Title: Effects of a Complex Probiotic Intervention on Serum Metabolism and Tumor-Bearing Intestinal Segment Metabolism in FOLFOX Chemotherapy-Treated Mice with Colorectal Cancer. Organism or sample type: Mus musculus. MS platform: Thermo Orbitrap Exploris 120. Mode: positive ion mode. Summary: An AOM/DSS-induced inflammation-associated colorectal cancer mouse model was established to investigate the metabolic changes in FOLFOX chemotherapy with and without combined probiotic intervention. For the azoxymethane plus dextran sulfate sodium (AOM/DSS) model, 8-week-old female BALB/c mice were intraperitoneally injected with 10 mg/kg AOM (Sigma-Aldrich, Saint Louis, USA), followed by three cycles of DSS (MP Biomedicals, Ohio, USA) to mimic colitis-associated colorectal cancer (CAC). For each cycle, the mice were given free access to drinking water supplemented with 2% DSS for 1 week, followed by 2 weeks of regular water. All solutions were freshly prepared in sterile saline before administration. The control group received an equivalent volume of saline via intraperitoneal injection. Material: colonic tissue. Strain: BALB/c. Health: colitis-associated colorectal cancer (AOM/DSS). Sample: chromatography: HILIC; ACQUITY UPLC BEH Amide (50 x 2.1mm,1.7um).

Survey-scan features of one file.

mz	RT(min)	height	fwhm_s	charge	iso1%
321.952	4.53	1.9e5	9	-	-
422.978	4.53	1.5e5	7	-	-
342.983	4.53	1.5e5	6	-	-
299.941	4.53	1.5e5	8	-	-
375.098	4.53	1.4e5	10	-	-
444.960	4.53	1.3e5	6	-	-
1018.977	4.54	2.3e5	4	-	-
150.058	4.54	2.1e5	57	-	-
1018.833	4.54	1.7e5	4	-	-
249.108	4.54	1.7e5	44	-	-
401.918	4.54	1.6e5	14	-	-
1019.118	4.54	1.5e5	8	-	-
247.094	4.56	1.8e6	9	-	-
173.128	4.56	1.7e5	11	-	-
100.112	4.56	1.6e5	52	-	-
299.970	4.56	1.6e5	14	-	-
235.092	4.57	9.4e5	44	-	-
368.077	4.57	4.3e5	9	-	-
392.113	4.57	2.4e5	8	-	-
294.071	4.57	2.0e5	9	-	-
389.104	4.57	1.7e5	12	-	-
374.103	4.57	1.4e5	5	-	-
293.098	4.58	4.9e5	19	-	-
635.141	4.58	4.4e5	7	1	25
315.080	4.58	3.4e5	12	-	-
763.907	4.58	2.3e5	3	-	-
174.112	4.58	2.3e5	10	-	-
509.606	4.58	2.0e5	3	-	-
214.640	4.58	1.4e5	18	-	-
463.588	4.59	6.9e5	3	3	71
671.043	4.59	2.8e5	3	-	-
415.135	4.59	2.6e5	5	-	-
1018.689	4.59	1.5e5	5	-	-
754.660	4.61	1.0e6	3	-	-
754.409	4.61	7.0e5	3	2	139
325.092	4.61	6.0e5	6	-	-
1114.463	4.61	3.6e5	5	-	-
882.714	4.61	2.3e5	11	-	-
216.134	4.61	2.0e5	72	-	-
198.124	4.61	1.4e5	72	-	-
